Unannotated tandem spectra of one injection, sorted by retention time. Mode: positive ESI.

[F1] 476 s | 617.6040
+++ > 33 %: [322.103 374.993 393.221 421.209 572.075 581.224 598.098 599.121 600.170 601.163]
++ 8–33 %: [489.175 499.289 539.227 557.241 559.125 582.182 590.089 599.295]

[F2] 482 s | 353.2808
+++ > 33 %: [325.051 334.251]
++ 8–33 %: [263.248 291.172 326.045 333.278 335.210 336.066]
+ ≤ 8 %: [137.082 212.105 231.113 235.111 238.177 281.199 293.990 306.264 308.100 336.271]

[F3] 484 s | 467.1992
+++ > 33 %: [389.173 407.187 439.281 447.187 448.180 449.192 450.229]
++ 8–33 %: [353.180 354.121 390.176 405.210 406.152 408.176 409.229 421.331 423.143 435.229 451.256]

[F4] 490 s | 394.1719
+++ > 33 %: [333.207 374.307 375.243 376.243]
++ 8–33 %: [147.144 166.081 209.170 239.066 251.031 267.036 268.164 269.077 323.103 348.151 350.203 351.083 377.246 379.077]

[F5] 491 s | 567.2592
+++ > 33 %: [383.066 446.145 447.152 505.241 506.250 507.137 522.982 548.200 549.196 550.227 551.141]
++ 8–33 %: [397.079 421.146 522.128 523.311 525.038 533.136 547.258]

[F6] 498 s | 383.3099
+++ > 33 %: [355.053]
++ 8–33 %: [323.098 336.969 353.992 355.991]
+ ≤ 8 %: [150.963 337.088 338.036 339.978 341.056 356.130 365.005]

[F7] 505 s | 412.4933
+++ > 33 %: [334.208 352.220]
++ 8–33 %: [222.120 240.113 264.102 306.260 335.223 353.223]
+ ≤ 8 %: [158.058 175.229 177.108 191.151 201.190 214.120 261.184 288.192 317.214 394.186]

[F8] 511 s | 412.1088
+++ > 33 %: [259.181 332.215 333.214 350.223]
++ 8–33 %: [144.077 147.104 154.107 203.103 212.070 220.117 245.155 260.174 262.160 304.218 315.205 334.247 351.150 352.241]

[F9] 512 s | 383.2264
+++ > 33 %: [355.025 366.276]
++ 8–33 %: [323.053 337.022 340.057 356.050 363.130 365.079]
+ ≤ 8 %: [209.128 228.069 298.248 321.199 322.213 348.294 353.952 364.076 365.320 367.971]

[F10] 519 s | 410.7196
+++ > 33 %: [332.198 333.258 350.229 351.162 352.193 392.245]
++ 8–33 %: [147.088 198.079 203.075 212.098 259.226 277.178 315.136 334.230 349.208 391.058 391.293 393.076]

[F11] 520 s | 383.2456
+++ > 33 %: [151.028]
++ 8–33 %: [355.048 364.247 366.265]
+ ≤ 8 %: [152.002 209.087 321.232 338.009 341.043 365.394]

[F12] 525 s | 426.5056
+++ > 33 %: [348.293 366.263]
++ 8–33 %: [254.164 349.257 367.235]
+ ≤ 8 %: [149.136 154.091 168.099 172.123 194.095 228.150 236.152 261.201 334.224 408.231]

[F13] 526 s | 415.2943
+++ > 33 %: [119.101 356.209]
++ 8–33 %: [120.107 133.054 246.974 271.187 295.067 357.193 395.218 396.283 397.142]
+ ≤ 8 %: [117.041 277.000 279.095 343.332 370.295 398.087 398.329]

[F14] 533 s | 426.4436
+++ > 33 %: [348.287 366.261 407.308 408.230]
++ 8–33 %: [236.128 254.118 306.207 349.132 367.236 381.279 409.273 410.241]
+ ≤ 8 %: [242.089 365.138 379.097 391.210 392.277 397.078]

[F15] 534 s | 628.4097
+++ > 33 %: [380.301]
++ 8–33 %: [349.119 350.249 381.306 389.058 419.140 421.172 471.099 582.060 609.249 610.309 611.202 612.097]
+ ≤ 8 %: [299.148 351.135 569.228 583.211 592.156]

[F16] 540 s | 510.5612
+++ > 33 %: [396.284 397.291]
++ 8–33 %: [398.287]
+ ≤ 8 %: [411.325 491.224 492.145]

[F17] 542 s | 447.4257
+++ > 33 %: [247.143 351.018 389.211 391.040 428.191 429.256 430.230 431.077]
++ 8–33 %: [352.062 363.098 375.254 386.142 387.236 388.195 401.041 402.203 403.228 411.260]

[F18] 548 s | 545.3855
+++ > 33 %: [485.214 486.206]
++ 8–33 %: [373.138]
+ ≤ 8 %: [347.046 374.134 487.201]

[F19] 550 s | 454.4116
+++ > 33 %: [175.147 380.324 381.306 436.232 437.188]
++ 8–33 %: [176.150 315.084 392.270 393.231 418.208 435.087]
+ ≤ 8 %: [316.216 382.252 394.201 419.259 435.298 438.045 438.249]

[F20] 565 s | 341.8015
+++ > 33 %: [155.106 200.166 296.286 324.205]
++ 8–33 %: [156.091 163.147 233.060 234.041 237.084 260.240 274.057 278.209 279.108 286.081 294.074 315.772 322.195 323.155]

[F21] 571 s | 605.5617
+++ > 33 %: [545.223]
++ 8–33 %: [383.198 443.195 546.195]
+ ≤ 8 %: [384.207 547.159]

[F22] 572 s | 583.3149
+++ > 33 %: [361.198]
++ 8–33 %: [203.099 249.060 291.130 362.206 523.190]
+ ≤ 8 %: [209.055 223.081 243.192 263.127 265.095 277.103 305.131 315.223 317.202 343.207 385.077 524.097]

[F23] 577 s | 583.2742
+++ > 33 %: [361.190]
++ 8–33 %: [223.013 248.985 291.072 315.188 362.155 421.033 523.066 524.018 557.245]
+ ≤ 8 %: [203.082 263.182 265.084 278.154 305.119 360.147 385.025 523.282]

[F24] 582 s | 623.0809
+++ > 33 %: [369.101 423.171 477.172 495.184 551.145 569.193]
++ 8–33 %: [424.163 441.180 478.210 552.083 570.054]
+ ≤ 8 %: [295.120 396.332 486.235 496.233 561.159 570.270 621.336]

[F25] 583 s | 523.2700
+++ > 33 %: [361.166]
++ 8–33 %: [203.071 245.103 249.031 291.118 315.223 343.172 359.120 362.188 461.281 462.233 463.174 464.242 476.120 504.233 505.190]
+ ≤ 8 %: [265.132 503.324]

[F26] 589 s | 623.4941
+++ > 33 %: [369.172 423.078 469.163 477.227 495.179 551.155 562.232 563.183 565.201 569.198 570.179 592.378 604.227 605.215 606.304 621.340]
++ 8–33 %: [349.118 419.158]

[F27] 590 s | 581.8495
+++ > 33 %: [247.103 359.150 361.176 521.178]
++ 8–33 %: [203.119 207.001 223.078 231.110 235.039 248.053 249.026 291.037 420.477 420.899 522.068 523.056 562.014 563.214]

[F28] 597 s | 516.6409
+++ > 33 %: [380.307 456.187 457.188 458.349]
++ 8–33 %: [381.282 439.163 455.203 479.389 497.263 498.091 498.353 499.220 500.043]
+ ≤ 8 %: [327.134 365.021 372.111 431.209 497.016]

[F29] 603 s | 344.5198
+++ > 33 %: [102.116 120.071 300.290]
++ 8–33 %: [301.280 326.257 327.201]
+ ≤ 8 %: [100.024 118.081 120.982 262.836 282.165 284.180 325.178 342.397]

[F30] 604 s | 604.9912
+++ > 33 %: [545.201]
++ 8–33 %: [214.085 383.190 443.168 546.210 547.212]
+ ≤ 8 %: [405.145 441.247 444.248 543.238 544.303 559.190 574.133 586.411 587.229]

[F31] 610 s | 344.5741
+++ > 33 %: [120.100 326.171]
++ 8–33 %: [102.114 240.220 300.299 327.142]
+ ≤ 8 %: [163.069 186.229]

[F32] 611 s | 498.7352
+++ > 33 %: [480.337 481.322]
++ 8–33 %: [236.102]
+ ≤ 8 %: [482.300]

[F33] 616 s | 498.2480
+++ > 33 %: [478.262 479.229 480.301 481.327]
++ 8–33 %: [236.192 353.215 379.081 435.312 436.258 437.072 437.279 438.246 453.221 466.404]
+ ≤ 8 %: [311.131 439.251 440.199 482.299]

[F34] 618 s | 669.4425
+++ > 33 %: [634.384 649.336 650.401 650.663 651.375 652.365]
++ 8–33 %: [386.191 388.017 419.228 505.445 531.094 590.212 598.345 608.242 609.193 610.305 653.324 658.484]

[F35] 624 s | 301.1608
+++ > 33 %: [170.941 244.984]
++ 8–33 %: [246.028 282.117]
+ ≤ 8 %: [105.085 205.209 210.084 238.928 253.147 271.240 273.272 282.272 283.178 290.991]

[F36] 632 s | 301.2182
+++ > 33 %: [264.214 282.193]
++ 8–33 %: [106.928 109.128 189.079 229.012 244.939 254.275 263.053 280.969 281.197 283.056 283.842]
+ ≤ 8 %: [139.052 208.960 216.992 271.053 285.053]

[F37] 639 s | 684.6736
+++ > 33 %: [541.303 567.230 634.788 635.259 675.292]
++ 8–33 %: [228.229 256.123 341.155 442.215 454.173 472.272 556.713 572.284 601.317 627.766 635.797 670.262 675.779]

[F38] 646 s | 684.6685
+++ > 33 %: [355.146 541.229 557.232 567.288 597.243 598.267 634.739 635.246 635.772 667.369 675.287]
++ 8–33 %: [229.151 454.154 585.229 651.639 666.220 670.761 676.315]

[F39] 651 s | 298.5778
+++ > 33 %: [105.053 165.051 173.116 213.084 279.061 279.305 280.101 281.192]
++ 8–33 %: [121.111 224.928 229.204 236.954 261.147]
+ ≤ 8 %: [251.079]

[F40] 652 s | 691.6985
+++ > 33 %: [634.758 635.256]
++ 8–33 %: [228.191 355.176 440.285 454.186 468.249 486.304 555.256 563.752 567.323 568.230 615.294 635.704 677.290 682.293 682.806 683.298]

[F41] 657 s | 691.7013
+++ > 33 %: [567.294 634.759 635.265 635.789]
++ 8–33 %: [228.159 329.097 355.165 468.253 486.264 538.223 555.289 563.730 568.233 615.245 625.733 677.355 682.310 682.792]

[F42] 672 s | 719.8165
+++ > 33 %: [405.065 575.272 575.695 589.177 630.710 631.682 632.760 639.295 645.248 645.691 646.219 682.352 684.390 696.233 701.277 702.799 710.234 717.532]

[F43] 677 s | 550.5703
+++ > 33 %: [236.048]
++ 8–33 %: [237.011 238.030 294.103 491.163]
+ ≤ 8 %: [170.982 272.144 415.209 448.392 478.251 504.324 532.345]

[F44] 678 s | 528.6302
+++ > 33 %: [510.370 511.366]
++ 8–33 %: [273.064 512.318]
+ ≤ 8 %: [255.088 272.144 274.008 468.206 469.276 500.375]

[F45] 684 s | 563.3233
+++ > 33 %: [473.231]
++ 8–33 %: [359.262 413.243 474.191 503.266]
+ ≤ 8 %: [360.248 387.198 414.256 475.279 504.250 545.200]

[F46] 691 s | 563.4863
+++ > 33 %: [473.228 503.224]
++ 8–33 %: [359.223 413.187 474.183 504.293 518.292 545.266]
+ ≤ 8 %: [360.258 413.326 414.228 475.228 485.175 502.231 505.292 544.266 546.176 547.148]

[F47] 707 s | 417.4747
+++ > 33 %: [357.171]
++ 8–33 %: [358.185 398.251 399.233]
+ ≤ 8 %: [227.039 262.048 283.291 342.069 370.272 381.320 388.134 401.130]

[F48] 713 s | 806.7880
+++ > 33 %: [384.140 545.205 645.261]
++ 8–33 %: [266.078 385.121 546.113 646.271]
+ ≤ 8 %: [386.169 402.176 647.318]

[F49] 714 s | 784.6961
+++ > 33 %: [244.093 262.120 523.193]
++ 8–33 %: [233.927 263.156 362.246 363.266 541.090 623.213 656.307 726.173 766.296 768.302]
+ ≤ 8 %: [269.991 496.065 540.346 617.210 723.679]

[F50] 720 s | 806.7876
+++ > 33 %: [384.150 545.230 645.239]
++ 8–33 %: [266.081 385.140 546.210 646.209]
+ ≤ 8 %: [267.111 284.089 402.125 647.276]

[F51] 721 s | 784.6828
+++ > 33 %: [244.096 262.117 765.475 779.373]
++ 8–33 %: [263.142 362.154 523.165 541.170 635.212 705.329 721.213 723.275 724.227 737.229 747.327 764.266 766.206 766.476]

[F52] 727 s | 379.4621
+++ > 33 %: [145.068 253.164 295.176 309.244]
++ 8–33 %: [143.139 157.112 171.111 185.113 199.119 201.174 213.086 239.084 254.152 255.253 283.167 296.147 310.202 323.242]

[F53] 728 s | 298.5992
+++ > 33 %: [135.060 184.990 187.161 220.147 227.198 268.224]
++ 8–33 %: [157.147 162.147 164.178 167.115 173.116 179.959 198.940 213.112 228.146 256.303 263.178 275.803]

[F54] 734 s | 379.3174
+++ > 33 %: [157.056 159.115 171.104 197.021 253.172 293.187 295.207 309.183]
++ 8–33 %: [142.080 145.085 185.159 199.074 211.053 225.138 251.123 252.099 254.215 297.284]

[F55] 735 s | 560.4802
+++ > 33 %: [391.285 409.251 427.263 542.257 543.243]
++ 8–33 %: [285.128 308.226 348.231 381.299 392.316 393.208 399.344 401.243 410.294 428.280 502.304 515.253 516.282]

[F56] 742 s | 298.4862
+++ > 33 %: [138.999 185.021 195.178 219.147 238.053 270.241 278.928 279.145 280.174 286.242]
++ 8–33 %: [138.093 163.178 199.996 253.084 255.178 268.743 281.147 293.059]

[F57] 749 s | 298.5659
+++ > 33 %: [113.147 127.107 158.115 161.022 170.022 173.078 188.147 223.209 238.116 241.115 255.147 256.150 257.053 261.178 263.773 279.076 280.240 284.959]

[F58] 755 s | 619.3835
+++ > 33 %: [499.354 600.252 601.221 602.177]
++ 8–33 %: [407.271 455.314 500.355 516.296 539.330 548.275 558.273 559.288 560.326 561.250 572.352 575.138 603.246 617.370]

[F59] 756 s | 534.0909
+++ > 33 %: [473.244 474.248 475.269]
++ 8–33 %: [385.217 490.284]
+ ≤ 8 %: [280.093 325.206 337.169 386.203 472.263 476.311 491.256 496.299 499.353 514.349 516.132 517.258 532.394]

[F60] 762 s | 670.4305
+++ > 33 %: [443.197]
++ 8–33 %: [383.188 444.194]
+ ≤ 8 %: [384.240 650.669 651.657]

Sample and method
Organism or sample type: Fungi
Acquired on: amaZon X
Preparation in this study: Crude extracts of fungal strains in pure culture analysed by UPLC-ESI-MS/MS on an amaZon X ion trap.
Method: UPLC-ESI-MS/MS, amaZon X
Material: crude extract of pure fungal culture
Setting: root endosphere isolate
Dataset: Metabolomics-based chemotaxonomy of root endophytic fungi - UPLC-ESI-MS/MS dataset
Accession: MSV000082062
